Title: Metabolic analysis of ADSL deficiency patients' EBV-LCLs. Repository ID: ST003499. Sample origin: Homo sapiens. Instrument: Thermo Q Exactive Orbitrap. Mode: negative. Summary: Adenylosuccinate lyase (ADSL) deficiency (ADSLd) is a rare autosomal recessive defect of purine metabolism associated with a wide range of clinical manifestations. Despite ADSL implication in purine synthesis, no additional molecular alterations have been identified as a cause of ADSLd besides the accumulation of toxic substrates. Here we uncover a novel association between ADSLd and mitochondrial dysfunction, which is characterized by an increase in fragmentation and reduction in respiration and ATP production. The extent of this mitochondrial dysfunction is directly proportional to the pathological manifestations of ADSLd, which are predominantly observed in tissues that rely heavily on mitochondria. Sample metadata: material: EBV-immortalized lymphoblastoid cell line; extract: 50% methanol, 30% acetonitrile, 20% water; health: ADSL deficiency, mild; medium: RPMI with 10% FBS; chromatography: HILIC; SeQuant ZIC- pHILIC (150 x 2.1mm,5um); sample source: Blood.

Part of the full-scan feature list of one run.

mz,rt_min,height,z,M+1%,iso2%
362.892,18.06,8.7e5,-,-,-
250.940,18.06,8.5e5,-,-,-
368.384,18.06,7.5e5,2,57,-
228.932,18.08,7.1e7,1,2,2
400.868,18.08,3.5e7,1,5,2
294.904,18.08,3.2e7,1,4,2
144.975,18.08,1.9e7,1,3,2
440.861,18.08,1.1e7,1,6,4
347.886,18.08,1.1e7,1,5,-
612.797,18.08,6.5e6,1,10,5
484.851,18.08,4.1e6,1,8,4
94.981,18.08,3.4e6,-,-,-
824.727,18.08,3.0e6,1,14,-
202.953,18.08,2.5e6,-,-,-
356.904,18.08,2.2e6,1,7,-
256.927,18.08,1.7e6,-,-,-
314.900,18.08,1.2e6,-,-,-
84.991,18.08,1.1e6,-,-,-
389.878,18.08,1.1e6,-,-,-
168.973,18.08,9.6e5,-,-,-
462.869,18.08,7.8e5,-,-,-
188.939,18.10,3.1e7,1,3,-
559.815,18.10,9.5e5,-,-,-
401.370,18.10,8.1e5,-,-,-
124.002,18.13,1.0e6,-,-,-
150.962,18.13,7.5e5,-,-,-
139.976,18.17,9.5e5,-,-,-
522.806,18.19,1.5e6,-,-,-
355.873,18.19,1.4e6,1,12,-
408.855,18.19,1.4e6,1,9,-
628.771,18.19,9.9e5,1,13,-
375.869,18.19,9.8e5,-,-,-
562.799,18.19,7.6e5,-,-,-
416.842,18.21,5.0e6,1,5,6
350.870,18.21,4.7e6,1,4,6
456.835,18.21,1.9e6,1,3,8
116.929,18.21,1.3e6,-,-,-
95.986,18.21,1.3e6,-,-,-
500.825,18.21,8.5e5,-,-,-
310.878,18.23,6.6e6,1,4,7
288.896,18.23,1.8e6,-,-,-
91.022,18.23,1.8e6,-,-,-
87.045,18.23,1.2e6,-,-,-
244.906,18.25,1.0e7,1,3,7
93.035,18.25,2.9e6,-,-,-
204.913,18.27,1.2e7,1,3,7
178.934,18.27,7.0e6,1,2,7
366.844,18.27,1.6e6,-,-,-
432.816,18.27,1.4e6,1,5,14
326.852,18.32,2.7e6,1,4,12
182.931,18.34,7.0e6,1,2,8
200.942,18.34,4.6e6,1,2,8
260.880,18.34,4.5e6,1,3,14
138.942,18.34,4.2e6,1,2,7
304.870,18.34,1.3e6,-,-,-
156.952,18.34,1.1e6,-,-,-
342.826,18.36,1.4e6,1,4,19
194.908,18.36,1.1e6,-,-,-
220.887,18.38,1.1e7,1,3,14
87.045,18.38,1.2e6,-,-,-
276.854,18.40,2.2e6,-,-,-
320.844,18.40,1.5e6,1,4,25
84.009,18.40,9.5e5,-,-,-
116.960,18.42,2.3e7,1,1,7
160.949,18.42,1.4e7,-,-,-
139.976,18.42,9.6e6,-,-,-
95.986,18.42,6.7e6,1,2,8
236.861,18.42,5.2e6,1,2,20
198.905,18.42,5.2e6,1,2,14
72.970,18.42,2.7e6,-,-,-
154.915,18.42,1.8e6,-,-,-
216.916,18.42,1.4e6,1,2,14
162.948,18.42,9.7e5,-,-,-
260.906,18.42,9.2e5,-,-,-
172.917,18.42,8.0e5,-,-,-
336.818,18.42,7.8e5,-,-,-
80.012,18.44,1.0e6,-,-,-
84.009,18.48,9.0e5,-,-,-
94.981,18.53,4.4e6,-,-,-
80.012,18.59,7.5e5,-,-,-
100.986,18.63,9.3e6,-,-,-
121.030,18.63,7.4e5,-,-,-
94.981,18.65,4.8e6,-,-,-
94.981,18.76,4.8e6,-,-,-
116.929,18.78,1.9e6,-,-,-
121.030,18.91,7.3e5,-,-,-
84.009,18.97,7.4e5,-,-,-
94.993,19.04,9.6e5,-,-,-
93.035,19.12,2.9e6,-,-,-
194.906,19.21,3.5e6,-,-,-
90.971,19.27,2.1e6,-,-,-
84.009,19.27,7.5e5,-,-,-
96.970,19.29,1.6e6,-,-,-
194.906,19.33,3.7e6,-,-,-
116.929,19.33,3.4e6,-,-,-
90.971,19.33,2.1e6,-,-,-
121.030,19.40,7.3e5,-,-,-
94.981,19.46,4.9e6,-,-,-
91.022,19.48,1.7e6,-,-,-
94.981,19.52,4.9e6,-,-,-
90.971,19.52,2.2e6,-,-,-
94.981,19.65,4.8e6,-,-,-
94.981,19.78,4.6e6,-,-,-
116.929,19.78,1.8e6,-,-,-
90.971,19.82,2.2e6,-,-,-
116.929,19.97,2.7e6,-,-,-
91.022,19.97,1.6e6,-,-,-
93.035,20.06,2.6e6,-,-,-
91.022,20.10,1.6e6,-,-,-
94.993,20.19,1.2e6,-,-,-
90.971,20.21,2.4e6,-,-,-
87.045,20.23,1.1e6,-,-,-
94.981,20.29,4.8e6,-,-,-
91.022,20.40,1.6e6,-,-,-
90.971,20.42,2.4e6,-,-,-
121.030,20.48,7.3e5,-,-,-
94.993,20.61,1.3e6,-,-,-
91.022,20.63,1.6e6,-,-,-
116.929,20.63,1.5e6,-,-,-
169.098,20.74,1.1e6,-,-,-
94.981,20.80,4.6e6,-,-,-
90.971,20.80,2.4e6,-,-,-
89.025,20.87,1.1e6,-,-,-
116.929,20.91,7.4e5,-,-,-
94.981,21.21,5.1e6,-,-,-
121.030,21.23,7.7e5,-,-,-
94.993,21.27,7.4e5,-,-,-
121.030,21.33,7.7e5,-,-,-
87.045,21.36,1.1e6,-,-,-
91.022,21.38,1.8e6,-,-,-
172.958,21.40,7.5e5,-,-,-
84.009,21.65,7.6e5,-,-,-
121.030,21.65,7.6e5,-,-,-
138.020,21.68,7.7e5,-,-,-
91.022,21.70,1.9e6,-,-,-
116.929,21.76,2.9e6,-,-,-
194.906,21.76,2.7e6,-,-,-
121.030,21.83,7.8e5,-,-,-
91.022,21.85,1.8e6,-,-,-
87.045,21.85,1.2e6,-,-,-
84.009,21.89,7.8e5,-,-,-
121.030,21.93,7.8e5,-,-,-
91.022,21.95,1.8e6,-,-,-
84.009,21.99,8.2e5,-,-,-
94.981,22.10,4.6e6,-,-,-
144.975,22.14,7.3e5,-,-,-
84.009,22.16,8.9e5,-,-,-
121.030,22.16,7.7e5,-,-,-
94.981,22.23,4.3e6,-,-,-
157.123,22.27,1.1e6,-,-,-
116.929,22.33,3.1e6,-,-,-
194.906,22.33,2.3e6,-,-,-
84.009,22.42,8.8e5,-,-,-
121.030,22.48,8.0e5,-,-,-
94.981,22.51,4.5e6,-,-,-
91.022,22.53,1.8e6,-,-,-
138.020,22.53,8.2e5,-,-,-
94.981,22.61,4.9e6,-,-,-
172.958,22.76,1.3e6,-,-,-
84.009,22.78,9.6e5,-,-,-
87.045,22.80,1.2e6,-,-,-
91.022,22.82,1.6e6,-,-,-
121.030,22.89,7.7e5,-,-,-
157.123,22.91,1.1e6,-,-,-
91.022,22.97,1.7e6,-,-,-
84.009,22.99,9.1e5,-,-,-
121.030,22.99,8.3e5,-,-,-
138.020,23.08,8.0e5,-,-,-
121.030,23.14,7.8e5,-,-,-
138.020,23.21,8.2e5,-,-,-
91.022,23.27,1.8e6,-,-,-
121.030,23.35,8.2e5,-,-,-
138.020,23.46,8.1e5,-,-,-
84.009,23.52,9.5e5,-,-,-
94.981,23.55,4.9e6,-,-,-
138.020,23.61,8.6e5,-,-,-
91.022,23.69,1.8e6,-,-,-
138.020,23.76,8.3e5,-,-,-
116.929,23.78,2.0e6,-,-,-
194.906,23.78,1.6e6,-,-,-
94.981,23.90,4.8e6,-,-,-
91.022,23.90,1.8e6,-,-,-
84.009,23.90,9.2e5,-,-,-
172.958,24.20,1.5e6,-,-,-
138.020,24.20,8.5e5,-,-,-
121.030,24.20,8.3e5,-,-,-
94.981,24.24,4.5e6,-,-,-
84.009,24.27,9.2e5,-,-,-
121.030,24.27,8.0e5,-,-,-
94.981,24.48,5.0e6,-,-,-
84.009,24.50,9.0e5,-,-,-
94.981,24.58,4.8e6,-,-,-
84.009,24.58,9.2e5,-,-,-
91.022,24.73,1.8e6,-,-,-
94.981,24.77,4.9e6,-,-,-
121.030,24.80,8.4e5,-,-,-
94.981,24.82,4.7e6,-,-,-
116.929,24.88,1.7e6,-,-,-
194.906,24.88,1.5e6,-,-,-
84.009,24.90,8.8e5,-,-,-
87.045,24.96,1.3e6,-,-,-
